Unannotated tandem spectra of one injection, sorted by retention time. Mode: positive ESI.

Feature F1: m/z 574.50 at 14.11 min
# HIGH, 20-100%
485.2061,543.1630,545.1804,551.2476,559.1488,561.1458,562.3303,565.3098,566.3107,569.2992

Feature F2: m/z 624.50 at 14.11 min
# HIGH, 20-100%
355.0702,610.1866,611.1864,612.1838
# MID, 5-20%
221.0849,281.0545,356.0734,357.0715,543.1672,617.1056

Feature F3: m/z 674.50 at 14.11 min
# HIGH, 20-100%
341.0160,429.0868,447.2469,617.0889,653.3721,657.2173,657.3364,659.2563,660.4178,670.3068

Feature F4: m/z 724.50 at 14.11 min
# HIGH, 20-100%
184.0718,327.1442,447.2564,559.1238,701.3981,703.5830,705.3635,711.5463,713.4386,721.3365

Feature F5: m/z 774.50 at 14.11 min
# HIGH, 20-100%
343.1141,355.2614,359.2233,373.2768,375.1957,447.2525,448.2608,758.2236,759.2214,760.2190

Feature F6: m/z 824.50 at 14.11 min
# HIGH, 20-100%
355.2659,373.2778,374.2807,426.3228,431.2791,432.2854,817.5869,818.5876
# MID, 5-20%
799.5790,819.5896

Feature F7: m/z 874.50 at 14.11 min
# HIGH, 20-100%
447.2513,448.2551,855.5435,856.5449
# MID, 5-20%
449.2536,857.5452,858.5495
# LOW, 0-5%
450.2539

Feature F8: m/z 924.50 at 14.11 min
# HIGH, 20-100%
505.2090,521.1810,522.1874,523.1823,913.4937,914.4964,915.4944,920.5778,922.5697
# MID, 5-20%
506.2099

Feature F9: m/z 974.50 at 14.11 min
# HIGH, 20-100%
366.1361,543.1623,954.4548,959.6047,963.4778,967.4251,968.4534,969.4729,970.5021,970.8313

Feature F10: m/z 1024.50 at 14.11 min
# HIGH, 20-100%
993.5560,1003.7714,1004.7074,1005.3989,1006.5436,1010.0267,1012.4751,1018.8645,1021.3502,1021.8885

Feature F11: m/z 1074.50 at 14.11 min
# HIGH, 20-100%
1050.7406,1051.0331,1052.0526,1053.9850,1055.5773,1058.3118,1062.7373,1063.0686,1065.7230,1071.5515

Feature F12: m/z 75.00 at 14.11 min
# HIGH, 20-100%
59.0498,69.0460
# MID, 5-20%
53.0018,53.0407,58.0656,60.0473,60.0796,61.0291,70.0632,72.0433

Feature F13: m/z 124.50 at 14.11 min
# HIGH, 20-100%
58.0664,59.0496,118.0858
# MID, 5-20%
59.0726,65.0393,79.0543,91.0548,114.0915,121.0304,122.0941

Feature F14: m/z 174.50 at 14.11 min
# HIGH, 20-100%
102.0913,149.0220,158.1539
# MID, 5-20%
57.0687,84.9593,93.0666,105.0668,107.0800,135.0433,163.0375

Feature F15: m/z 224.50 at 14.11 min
# HIGH, 20-100%
77.0403,141.0025,149.0251,158.0280,159.0670,165.0585,175.1487,205.1583,214.0911,219.0476

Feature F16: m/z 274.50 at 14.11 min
# HIGH, 20-100%
149.0222
# MID, 5-20%
150.0249,205.0851,254.2096,256.2991
# LOW, 0-5%
57.0695,88.0736,201.0456,256.2599,266.1522

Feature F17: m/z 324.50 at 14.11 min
# HIGH, 20-100%
147.0821,185.0834,256.2634,301.2191,314.3472,315.1964,318.2990,319.2390,319.3016
# MID, 5-20%
305.1670

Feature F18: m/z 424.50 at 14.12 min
# HIGH, 20-100%
355.2643,356.2690,373.2755
# MID, 5-20%
337.2539,357.2740,374.2792,391.2885
# LOW, 0-5%
213.1648,245.1557,319.2439

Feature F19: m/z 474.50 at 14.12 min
# HIGH, 20-100%
341.0201,412.2884,414.3020,429.0941,445.1225,446.1262,450.2521,451.2484,453.2466,469.2382

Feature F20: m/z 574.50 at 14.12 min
# HIGH, 20-100%
485.2113,542.3208,543.1655,553.2172,559.1417,560.1488,560.3295,561.1437,565.2937,569.2825

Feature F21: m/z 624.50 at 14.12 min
# HIGH, 20-100%
221.0819,355.0692,357.0642,610.1840,611.1860,612.1860,613.1837
# MID, 5-20%
485.2129,609.3203,619.1017

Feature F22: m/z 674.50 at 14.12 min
# HIGH, 20-100%
341.0150,429.0887,447.2529,485.2021,617.0914,619.0876,652.3474,653.3467,657.2383,672.3875

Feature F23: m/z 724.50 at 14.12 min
# HIGH, 20-100%
184.0746,327.1468,447.2501,559.1354,701.3649,703.5835,708.9938,711.0007,716.3984,721.3371

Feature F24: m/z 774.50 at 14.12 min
# HIGH, 20-100%
343.1141,355.2669,373.2765,375.1950,431.2766,447.2535,619.0911,757.4667,758.2303,765.3776

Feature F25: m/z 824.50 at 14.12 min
# HIGH, 20-100%
355.2661,373.2768,374.2800,426.3247,431.2791,432.2825,817.5869,818.5903,819.5945
# MID, 5-20%
799.5734

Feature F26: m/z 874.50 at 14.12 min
# HIGH, 20-100%
447.2487,448.2549,449.2512,855.5383,856.5421
# MID, 5-20%
857.5449,858.5447
# LOW, 0-5%
450.2535

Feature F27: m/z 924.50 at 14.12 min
# HIGH, 20-100%
505.2048,507.2064,521.1831,522.1850,523.1785,913.4887,914.5018,915.4941,916.4899
# MID, 5-20%
524.1878

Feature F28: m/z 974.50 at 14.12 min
# HIGH, 20-100%
543.1664,559.1338,951.4413,952.4548,953.4293,954.4521,964.5626,967.4295,968.4197,969.4208

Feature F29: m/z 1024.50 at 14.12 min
# HIGH, 20-100%
633.0767,1002.0923,1004.9036,1005.3920,1006.4058,1007.4122,1011.4433,1017.7839,1021.5958,1022.3223

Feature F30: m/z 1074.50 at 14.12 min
# HIGH, 20-100%
1049.0959,1051.0464,1059.8455,1063.3558,1063.6564,1065.0616,1065.3472,1065.5112,1065.7089,1066.7119

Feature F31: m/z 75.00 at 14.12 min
# HIGH, 20-100%
59.0486,61.0379,69.0429
# MID, 5-20%
53.0019,60.0528,60.0787
# LOW, 0-5%
53.0375,58.0658,65.0360,70.0658

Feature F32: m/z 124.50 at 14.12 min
# HIGH, 20-100%
58.0638,59.0484,118.0850
# MID, 5-20%
65.0380,72.0805,73.0641,114.0921,119.0872,121.0283,122.0955

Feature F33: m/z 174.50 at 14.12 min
# HIGH, 20-100%
135.0425,149.0226,158.1514
# MID, 5-20%
93.0688,107.0503,133.0615,152.0621,158.0974,159.0757,164.1385

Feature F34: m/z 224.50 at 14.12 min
# HIGH, 20-100%
77.0383,141.0003,149.0226,158.0266,159.0670,205.1595,209.1546,211.1667,214.0895,220.1787

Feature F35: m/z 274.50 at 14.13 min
# HIGH, 20-100%
149.0240
# MID, 5-20%
121.0276,150.0265,201.0478
# LOW, 0-5%
57.0702,205.0869,254.2166,255.1859,256.2689,256.3001

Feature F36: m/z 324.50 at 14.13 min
# HIGH, 20-100%
147.0798,185.0831,256.2612,315.1974,318.3004,319.2292,319.3043
# MID, 5-20%
209.1304,310.1757,316.2213

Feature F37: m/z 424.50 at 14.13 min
# HIGH, 20-100%
355.2635,356.2689,373.2740,374.2784
# MID, 5-20%
213.1655,245.1563,319.2454,337.2546,357.2719,391.2866

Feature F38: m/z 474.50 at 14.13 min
# HIGH, 20-100%
341.0195,414.3000,415.3038,429.0897,432.3079,445.1204,450.2551,450.3251,451.2577,454.3489

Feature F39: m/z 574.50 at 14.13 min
# HIGH, 20-100%
485.1992,542.3300,543.1617,559.1378,560.1489,561.1301,562.3269,565.3088,566.3093,569.2869

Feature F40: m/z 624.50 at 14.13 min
# HIGH, 20-100%
221.0806,355.0673,356.0672,431.2741,447.2463,609.3215,610.1770,611.1777,612.1829,613.1784

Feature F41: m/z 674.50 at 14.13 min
# HIGH, 20-100%
429.0910,447.2523,617.1021,619.0971,633.0681,635.0657,653.3536,658.3812,666.3823,671.2206

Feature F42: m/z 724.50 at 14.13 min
# HIGH, 20-100%
184.0745,310.1773,327.1422,447.2521,617.0958,693.0258,701.3904,703.5739,704.5817,706.3510

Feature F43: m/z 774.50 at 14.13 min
# HIGH, 20-100%
343.1154,355.2646,356.2644,373.2760,374.2779,375.1899,447.2514
# MID, 5-20%
619.0965,759.2211,765.3698

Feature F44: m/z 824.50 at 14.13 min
# HIGH, 20-100%
355.2633,373.2738,374.2786,426.3223,431.2772,432.2810,799.5722,817.5826,818.5864,819.5963

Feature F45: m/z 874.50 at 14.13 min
# HIGH, 20-100%
447.2480,448.2544,449.2518,855.5355,856.5389,857.5402
# MID, 5-20%
858.5408
# LOW, 0-5%
445.2344,450.2541,859.5495

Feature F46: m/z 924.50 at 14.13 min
# HIGH, 20-100%
505.2091,521.1846,522.1833,523.1831,913.4928,914.4980,915.4912
# MID, 5-20%
507.2088,524.1818,916.4917

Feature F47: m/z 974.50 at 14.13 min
# HIGH, 20-100%
543.1685,559.1396,560.1385,951.4570,952.4617,953.4534,954.4636,967.4298,968.4238,969.4252

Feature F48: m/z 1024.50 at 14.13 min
# HIGH, 20-100%
619.0967,967.4061,1001.4542,1005.3847,1006.3881,1007.3914,1008.3633,1009.4028,1010.4290,1015.4853

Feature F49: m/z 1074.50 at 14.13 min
# HIGH, 20-100%
447.2508,617.0973,1053.4553,1054.3571,1063.6500,1064.3185,1064.6407,1065.3438,1066.3521,1070.4294

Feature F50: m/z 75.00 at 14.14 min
# HIGH, 20-100%
59.0479
# MID, 5-20%
53.0006,55.0527,57.0336,58.0336,58.0620,60.0465,61.0284,69.0433,70.0646

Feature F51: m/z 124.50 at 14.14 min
# HIGH, 20-100%
58.0646,59.0483,59.0717,118.0844,121.0272
# MID, 5-20%
65.0395,72.0809,73.0649,91.0528,122.0932

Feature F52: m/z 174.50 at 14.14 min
# HIGH, 20-100%
135.0445,149.0232,158.1553,163.0420
# MID, 5-20%
105.0696,107.0504,133.0613,157.0813,158.0971,162.1116

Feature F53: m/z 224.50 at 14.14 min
# HIGH, 20-100%
77.0383,141.0014,149.0238,158.0261,159.0672,165.0559,193.1577,205.1584,214.0903,219.1723

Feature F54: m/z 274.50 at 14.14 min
# HIGH, 20-100%
149.0237
# MID, 5-20%
150.0266,205.0855,256.2641,256.2974
# LOW, 0-5%
57.0693,121.0286,201.0479,254.2133,266.1550

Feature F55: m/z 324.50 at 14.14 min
# HIGH, 20-100%
147.0813,256.2658,318.3010,319.3021
# MID, 5-20%
185.0805,257.2649,301.2129,314.3417,315.1966,319.2355

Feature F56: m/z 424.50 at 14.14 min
# HIGH, 20-100%
355.2630,356.2675,373.2733,374.2776
# MID, 5-20%
245.1551,337.2542,357.2711,375.2817,391.2852,414.3010

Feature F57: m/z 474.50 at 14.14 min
# HIGH, 20-100%
341.0231,414.3041,415.3047,429.0885,432.3116,433.3173,445.1227,450.2556,472.3050
# MID, 5-20%
450.3229

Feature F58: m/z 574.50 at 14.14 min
# HIGH, 20-100%
485.2067,527.2027,543.1602,545.1642,559.1371,560.1498,561.1347,562.3302,563.3387,565.2932

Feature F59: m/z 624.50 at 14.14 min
# HIGH, 20-100%
355.0673,356.0658,431.2749,447.2491,609.3228,610.1808,611.1832,612.1702
# MID, 5-20%
221.0860,613.1727

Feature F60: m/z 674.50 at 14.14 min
# HIGH, 20-100%
341.0177,355.0679,429.0937,447.2536,543.1731,617.1029,633.0732,635.0826,653.3557,659.2400

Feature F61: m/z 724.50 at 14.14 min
# HIGH, 20-100%
184.0753,327.1411,447.2506,677.0519,700.4258,702.3971,703.3741,703.5730,707.0038,712.3583

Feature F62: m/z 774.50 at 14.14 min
# HIGH, 20-100%
355.2628,356.2667,373.2751,374.2774
# MID, 5-20%
343.1162,375.1967,391.2851,447.2542,760.2326,765.3588

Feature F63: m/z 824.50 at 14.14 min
# HIGH, 20-100%
355.2628,356.2669,373.2732,374.2773,426.3223,431.2766,799.5701,817.5809,818.5862,819.5898

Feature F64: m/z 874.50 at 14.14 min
# HIGH, 20-100%
447.2497,448.2553,449.2531,855.5349,856.5395,857.5405
# MID, 5-20%
450.2543,858.5426
# LOW, 0-5%
488.2794,859.5519

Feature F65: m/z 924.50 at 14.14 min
# HIGH, 20-100%
505.2122,507.2117,521.1847,522.1900,523.1830,913.4979,914.4957,915.4923,916.4915
# MID, 5-20%
524.1901

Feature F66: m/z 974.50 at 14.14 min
# HIGH, 20-100%
543.1600,559.1393,561.1439,951.4576,952.4487,953.4694,967.4191,968.4359,969.4339,970.4474

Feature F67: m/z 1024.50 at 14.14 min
# HIGH, 20-100%
989.4006,990.4167,991.4233,1001.4832,1005.3919,1006.3773,1007.3698,1009.3951,1015.4361,1019.6059

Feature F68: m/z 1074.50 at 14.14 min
# HIGH, 20-100%
416.2203,1043.4443,1053.3500,1054.1121,1054.3706,1057.3516,1059.3362,1063.3297,1065.3285,1068.3726

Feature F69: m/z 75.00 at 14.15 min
# HIGH, 20-100%
59.0485
# MID, 5-20%
53.0016,53.0405,60.0530,60.0806,61.0320,65.0353,69.0429,70.0648,72.0830

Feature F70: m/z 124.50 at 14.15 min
# HIGH, 20-100%
58.0666,59.0501,65.0386,73.0650,118.0855
# MID, 5-20%
55.0548,59.0725,72.0808,77.0394,121.0300

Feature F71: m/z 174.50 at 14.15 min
# HIGH, 20-100%
149.0233,158.1550
# MID, 5-20%
107.0836,130.0712,135.0441,141.0796,153.0708,156.0848,159.0771,172.1044

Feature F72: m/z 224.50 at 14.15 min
# HIGH, 20-100%
69.0714,77.0393,93.0714,95.0855,141.0012,149.0247,158.0271,165.0584,205.1591,220.1850

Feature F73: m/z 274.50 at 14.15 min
# HIGH, 20-100%
149.0220
# MID, 5-20%
150.0246,205.0845,256.2644,256.2976
# LOW, 0-5%
57.0693,121.0253,201.0443,251.1876,254.2150

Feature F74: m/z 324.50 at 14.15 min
# HIGH, 20-100%
147.0795,256.2619,318.3003,319.3019
# MID, 5-20%
197.9304,242.2457,257.2680,283.1868,315.1970,319.2386

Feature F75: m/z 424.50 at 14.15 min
# HIGH, 20-100%
355.2635,356.2686,373.2740,374.2789
# MID, 5-20%
213.1655,245.1552,337.2549,357.2722,391.2859,414.3011

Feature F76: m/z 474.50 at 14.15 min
# HIGH, 20-100%
414.2975,415.3004,432.3077,433.3118,450.3196,472.2977
# MID, 5-20%
339.2664,445.1160,451.3196,467.3454

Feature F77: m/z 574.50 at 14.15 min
# HIGH, 20-100%
447.2566,485.2054,486.2062,543.1605,553.1913,559.1317,560.1413,561.1379,565.2948,569.2892

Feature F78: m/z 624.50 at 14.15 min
# HIGH, 20-100%
355.0702,356.0696,431.2751,609.3150,610.1797,610.3461,611.1827,612.1779,617.1067
# MID, 5-20%
613.1808

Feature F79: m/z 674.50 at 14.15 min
# HIGH, 20-100%
341.0197,429.0888,447.2469,617.1005,619.1076,621.0909,633.0683,653.3549,663.4032,665.3182

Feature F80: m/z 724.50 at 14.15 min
# HIGH, 20-100%
184.0731,327.1395,343.1202,447.2516,617.0925,677.0485,703.5671,704.5855,710.9971,721.3325

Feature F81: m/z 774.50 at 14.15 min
# HIGH, 20-100%
355.2614,373.2735,374.2789
# MID, 5-20%
343.1171,356.2647,375.1990,447.2532,758.2126,760.2036,765.3692

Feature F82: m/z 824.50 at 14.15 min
# HIGH, 20-100%
355.2632,356.2658,373.2738,374.2783,426.3230,431.2770,799.5737,817.5820,818.5862,819.5895

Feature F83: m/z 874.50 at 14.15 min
# HIGH, 20-100%
447.2503,448.2563,449.2541,855.5375,856.5408,857.5402
# MID, 5-20%
450.2567,488.2796,858.5475
# LOW, 0-5%
859.5444

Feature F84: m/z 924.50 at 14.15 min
# HIGH, 20-100%
505.2108,507.2081,521.1815,522.1837,523.1815,526.2289,913.4902,914.4949,915.4952
# MID, 5-20%
524.1832

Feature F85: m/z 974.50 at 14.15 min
# HIGH, 20-100%
543.1641,559.1335,561.1406,951.4449,952.4643,953.4572,954.4612,967.4167,968.4267,969.4094

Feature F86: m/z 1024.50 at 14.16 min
# HIGH, 20-100%
617.0911,969.3957,974.4424,989.3925,1005.3912,1006.3758,1007.3814,1008.3917,1010.4340,1021.1188

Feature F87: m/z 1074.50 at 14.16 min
# HIGH, 20-100%
1042.3685,1050.9950,1054.4113,1057.5763,1060.3838,1063.3414,1065.3367,1067.2819,1068.5554,1069.4081

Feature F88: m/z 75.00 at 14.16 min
# HIGH, 20-100%
59.0480
# MID, 5-20%
53.0017,54.0020,55.0531,58.0633,60.0532,60.0814,61.0353,70.0629
# LOW, 0-5%
51.0215

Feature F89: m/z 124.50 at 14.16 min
# HIGH, 20-100%
58.0664,59.0511,118.0872
# MID, 5-20%
59.0740,65.0396,72.0821,91.0577,114.0915,121.0268,121.0917

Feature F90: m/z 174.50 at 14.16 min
# HIGH, 20-100%
135.0459,149.0244,158.1558
# MID, 5-20%
77.0387,93.0668,143.0762,153.1115,159.1566,163.0374,165.0710

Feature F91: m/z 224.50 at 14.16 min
# HIGH, 20-100%
77.0385,95.0865,141.0001,149.0228,158.0255,165.0572,205.1564,214.0908,219.1765,220.1813

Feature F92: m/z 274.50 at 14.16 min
# HIGH, 20-100%
149.0214
# MID, 5-20%
57.0686,150.0248,201.0467,205.0836,256.2628,256.2970
# LOW, 0-5%
121.0276,251.1971,254.2101

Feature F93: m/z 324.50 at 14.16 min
# HIGH, 20-100%
256.2636,318.2997,319.3000
# MID, 5-20%
147.0801,185.0811,240.2313,300.3262,315.1951,316.2016,319.2427

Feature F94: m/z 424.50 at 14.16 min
# HIGH, 20-100%
355.2639,356.2689,373.2741,374.2794
# MID, 5-20%
213.1648,245.1554,337.2552,357.2726,391.2860,414.3036

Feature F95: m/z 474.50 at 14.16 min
# HIGH, 20-100%
414.2996,415.3039,432.3110,433.3123,450.3204,472.3017
# MID, 5-20%
339.2661,341.0162,416.3017,451.3274

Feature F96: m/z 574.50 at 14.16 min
# HIGH, 20-100%
485.2118,486.2156,542.3378,543.1677,551.3110,556.2996,559.1436,560.1479,561.1389,565.3105

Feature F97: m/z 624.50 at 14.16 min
# HIGH, 20-100%
355.0674,356.0745,447.2480,609.3227,610.1869,611.1848,612.1827,613.1786
# MID, 5-20%
431.2685,485.2016

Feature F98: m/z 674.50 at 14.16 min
# HIGH, 20-100%
341.0187,355.0729,429.0843,447.2530,485.2139,617.0961,619.0991,633.0917,653.3467,656.3805

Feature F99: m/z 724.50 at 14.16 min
# HIGH, 20-100%
184.0719,327.1394,447.2467,701.3643,703.5731,704.5789,708.3145,711.3166,712.3724,721.3286

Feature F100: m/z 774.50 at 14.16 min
# HIGH, 20-100%
355.2622,356.2666,373.2725,374.2786
# MID, 5-20%
343.1152,375.1916,426.3235,447.2493,759.2379,760.5815

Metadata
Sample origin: Homo sapiens
Mass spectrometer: TripleTOF 5600+
Run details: clinical group: NASH without carcinoma; material: serum; method: SWATH positive mode
Study: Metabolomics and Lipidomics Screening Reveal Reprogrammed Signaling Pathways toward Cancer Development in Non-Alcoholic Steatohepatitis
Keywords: NASH, HCC, Cancer, Metabolomics
